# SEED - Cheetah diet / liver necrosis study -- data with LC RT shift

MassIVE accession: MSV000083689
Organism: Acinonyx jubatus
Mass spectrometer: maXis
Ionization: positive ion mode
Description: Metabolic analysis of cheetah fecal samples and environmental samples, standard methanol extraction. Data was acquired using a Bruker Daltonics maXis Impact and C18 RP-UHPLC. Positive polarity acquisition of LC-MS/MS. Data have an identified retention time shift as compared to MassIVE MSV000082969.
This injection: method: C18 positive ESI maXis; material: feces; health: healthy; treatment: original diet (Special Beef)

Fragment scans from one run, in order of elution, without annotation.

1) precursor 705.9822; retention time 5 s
masses = [487.9563,602.0231,644.0097,645.0152,705.9850];
heights = [5,24,100,18,30];

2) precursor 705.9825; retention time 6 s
masses = [84.0800,455.9830,582.0168,602.0242,644.0097,645.0106,705.9819];
heights = [5,5,9,20,100,17,35];

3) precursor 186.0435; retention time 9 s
masses = [84.9598,88.9499,102.9719,116.9709,118.9427,120.9534,126.9711,134.9430,174.9825];
heights = [100,7,5,13,6,12,7,6,6];

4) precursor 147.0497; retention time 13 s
masses = [68.9823,84.0801,84.9599,86.9929,88.9531,88.9895,105.0025,117.0397];
heights = [13,13,100,23,5,5,8,4];

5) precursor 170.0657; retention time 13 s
masses = [68.9820,69.9827,70.9800,82.0130,84.9594,86.9928,87.9939,88.9898,96.9879,99.0279,100.0249,102.9690,105.0032,106.0032,110.0080,117.0392,123.0146,128.0189];
heights = [58,7,6,7,100,61,7,7,11,8,7,7,35,5,16,8,7,19];

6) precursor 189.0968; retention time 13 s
masses = [68.9821,84.9594,86.9923,88.9905,102.9697,105.0031];
heights = [14,100,23,4,8,14];

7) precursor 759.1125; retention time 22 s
masses = [121.0647,138.0905,622.0300,623.0325];
heights = [39,10,100,19];

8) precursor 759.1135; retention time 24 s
masses = [121.0645,138.0915,622.0289,623.0345];
heights = [32,13,100,14];

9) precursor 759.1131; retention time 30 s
masses = [121.0644,138.0910,622.0291,623.0319];
heights = [37,13,100,14];

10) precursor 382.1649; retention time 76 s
masses = [84.9599,138.0229,156.0340,174.0433,184.0278,185.0319,202.0386,203.0428,204.0421,220.0493,283.0962,301.1058];
heights = [8,5,11,6,100,6,96,7,4,35,13,4];

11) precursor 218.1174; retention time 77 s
masses = [84.9500,84.9591,100.0757,119.0507,122.0570,128.0542,137.0600,138.0234,146.0644,156.0100,156.0337,172.0073,174.0439,185.9823,202.0383];
heights = [4,5,5,10,100,25,62,16,21,8,26,9,16,5,4];

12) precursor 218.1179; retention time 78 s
masses = [84.9569,91.0534,114.9833,119.0476,122.0571,128.0569,137.0588,138.0204,146.0637,156.0100,156.0335,172.0073,174.0421,176.9798,192.0573];
heights = [7,5,5,11,100,10,56,10,20,11,27,11,23,6,10];

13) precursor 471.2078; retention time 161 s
masses = [122.0587,129.1018,132.0663,195.0762,196.0782,223.0705,224.0732,232.1440,294.1442];
heights = [5,5,14,64,10,100,16,5,8];

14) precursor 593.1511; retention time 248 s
masses = [137.0594,151.0395,165.0607,179.0684,181.0496,182.0517,185.1267,217.1273,261.1606,590.8138];
heights = [48,18,4,26,100,10,4,4,4,4];

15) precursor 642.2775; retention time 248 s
masses = [136.0761,167.0696,181.0490,182.0499,205.0991,209.0813];
heights = [25,22,100,9,4,23];

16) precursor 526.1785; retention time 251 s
masses = [86.0967,159.1173,181.0515,229.1189,335.1829,369.1752,375.1872,387.1853,405.1964,423.2006,467.1442,485.1540,486.1548,487.1622,503.1623,504.1656,505.1507];
heights = [10,4,5,4,5,13,4,18,7,5,6,63,17,6,100,27,6];

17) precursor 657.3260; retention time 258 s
masses = [255.0651,274.0389,275.0458,276.0464,283.0442,284.0500,292.0494,329.0334,401.0677,402.0715];
heights = [17,100,16,4,77,12,4,5,14,5];

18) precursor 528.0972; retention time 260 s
masses = [255.0654,274.0389,275.0476,277.0469,278.0501,283.0442,284.0488,293.0139,311.0234,329.0344];
heights = [32,55,8,100,10,45,9,8,10,15];

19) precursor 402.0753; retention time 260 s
masses = [255.0651,256.0692,274.0393,275.0479,276.0527,283.0449,284.0479,293.0121,294.0164,295.0257,311.0233,312.0281,313.0393,329.0326,330.0385,331.0446];
heights = [100,20,25,11,5,18,9,32,5,4,32,7,7,37,7,6];

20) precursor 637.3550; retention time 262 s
masses = [215.1386,345.1443,346.1450,470.2296];
heights = [8,100,17,12];

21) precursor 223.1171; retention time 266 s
masses = [99.0139,102.0491,125.0165,126.0243,127.0331,145.0882,157.0704,170.0725,173.0820,174.0906,175.0933,185.0983,187.0987,188.1072,202.1218,203.1253,205.0535,220.0813];
heights = [10,6,11,20,9,7,6,10,10,100,9,10,10,39,83,12,6,13];

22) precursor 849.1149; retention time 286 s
masses = [271.0589,272.0638,309.0087,327.0188,345.0305,346.0331,363.0403,364.0384,444.0292,464.2852,552.2341,565.0667,579.0600,580.0637,581.0578,597.0710,598.0726,599.0763];
heights = [87,15,34,32,29,13,40,8,4,13,5,5,100,28,8,70,20,6];

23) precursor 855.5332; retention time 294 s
masses = [183.1513,211.1460,268.1647,274.1551,302.1522,303.1548,310.2080,387.2421,415.2312,441.3056,447.2662,484.2868,512.2834,514.3000,625.3716,724.4532,725.4504,855.5315];
heights = [14,23,14,12,9,11,15,15,11,32,8,10,10,8,18,9,8,100];

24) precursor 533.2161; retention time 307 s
masses = [142.9388,304.1447,355.2652,399.2202,413.2650,414.2671,417.2445,427.2227,435.2492,445.2303,449.1966,530.3630,531.3708,533.2112];
heights = [100,4,6,5,39,11,23,6,4,10,4,5,5,7];

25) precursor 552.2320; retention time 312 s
masses = [215.1795,337.2575,357.2794,393.2072,395.2274,396.2285,408.2875,411.2220,413.2363,414.2405,415.2426,431.2486,432.2533,493.1926,494.1983,495.1877,511.2032,512.2073];
heights = [6,7,9,11,87,21,6,9,100,28,5,30,16,87,21,8,56,11];

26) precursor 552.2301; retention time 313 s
masses = [215.1807,357.2766,393.2084,394.2155,395.2249,396.2314,411.2201,412.2305,413.2356,414.2428,429.2340,431.2472,432.2499,493.1924,494.1984,511.2008,512.2119,529.2065];
heights = [8,11,10,8,64,24,31,7,100,31,10,29,11,64,15,46,10,8];

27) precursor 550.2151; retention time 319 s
masses = [411.2198,412.2242,413.2342,429.2359,430.2389,447.2413,448.2413,491.1713,509.1876,510.1936,511.2137,527.1990,528.1995,529.2144,545.2080,546.2057,547.3204,550.2124];
heights = [37,8,7,35,14,60,15,6,52,9,6,100,31,9,28,12,8,5];

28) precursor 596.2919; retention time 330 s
masses = [357.2752,413.2461,449.2686,473.2609,543.2765,576.2739,578.2837,579.2870,593.3032,594.2807,596.2923];
heights = [2,2,2,2,3,3,10,4,13,17,100];

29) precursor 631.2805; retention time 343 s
masses = [258.0213,329.1173,330.1211,341.1140,347.1261,348.1303,359.1267,365.1373,366.1436,377.1398,382.1114,452.1793,506.1960,508.2110,509.2099,510.2143,629.4045,631.2799];
heights = [15,69,12,9,100,11,18,91,10,11,8,22,17,30,15,8,16,98];

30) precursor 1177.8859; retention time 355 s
masses = [339.2686,357.2791,358.2825,375.2895,376.2932];
heights = [5,100,27,27,7];
